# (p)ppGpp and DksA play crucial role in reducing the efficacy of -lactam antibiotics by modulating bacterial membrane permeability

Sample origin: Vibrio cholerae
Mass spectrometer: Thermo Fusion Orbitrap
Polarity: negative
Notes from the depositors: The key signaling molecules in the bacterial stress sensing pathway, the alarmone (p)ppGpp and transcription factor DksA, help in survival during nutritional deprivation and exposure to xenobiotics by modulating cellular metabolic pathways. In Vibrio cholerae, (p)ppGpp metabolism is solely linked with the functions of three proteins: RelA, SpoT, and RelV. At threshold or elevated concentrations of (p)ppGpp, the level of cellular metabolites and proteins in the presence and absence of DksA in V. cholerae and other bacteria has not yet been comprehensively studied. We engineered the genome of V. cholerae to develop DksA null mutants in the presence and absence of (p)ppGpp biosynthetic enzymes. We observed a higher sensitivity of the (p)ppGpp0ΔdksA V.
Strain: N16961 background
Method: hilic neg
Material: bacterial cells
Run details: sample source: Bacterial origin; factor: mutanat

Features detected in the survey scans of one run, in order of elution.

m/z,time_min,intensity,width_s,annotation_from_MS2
476.2655,3.04,5.6e4,7,
346.9345,3.07,7.1e4,11,
310.9579,3.07,6.5e4,11,
300.9969,3.10,6.9e4,11,
174.9779,3.10,6.1e4,18,
145.0141,3.12,4.7e5,39,C5H5O5-
101.0242,3.12,1.9e5,44,C4H5O3-
179.0561,3.39,1.9e6,44,
267.0737,3.60,4.6e5,43,
303.0503,3.60,9.0e4,37,
151.0453,3.60,6.0e4,32,
158.9889,3.69,6.7e4,119,
150.0420,3.80,1.0e6,32,
138.0195,3.80,4.6e5,303,
186.0188,3.80,8.2e4,30,C5H5ClN5O-
133.0154,3.80,5.6e4,18,
300.1818,3.89,1.1e5,11,
137.0355,3.98,9.4e4,9,C6H5N2O2-
245.0433,4.04,8.0e5,27,C6H14O8P-
116.9284,4.10,7.5e4,60,
128.9594,4.13,8.4e4,144,
118.9306,4.13,7.6e4,128,
101.0606,4.13,6.9e4,94,C5H9O2-
110.8988,4.16,1.7e5,144,
146.0457,4.19,9.6e4,9,
108.9018,4.22,2.6e5,163,
258.7643,4.31,6.8e4,129,
332.6970,4.34,7.4e4,122,
334.6943,4.37,5.7e4,124,
243.0624,4.39,6.0e4,32,
128.0352,4.45,4.9e5,9,C5H6NO3-
105.0192,4.45,9.7e4,39,C3H5O4-
164.0716,4.60,4.0e5,30,C9H11NO2 [M-H]-
256.0595,4.63,2.9e5,46,
97.0657,4.63,7.9e4,19,
185.0455,4.66,1.5e5,19,C8H9O5-
141.0556,4.66,9.6e4,19,
215.0328,4.66,7.6e4,32,
130.0872,4.72,1.1e6,30,
117.0192,4.78,3.1e6,12,
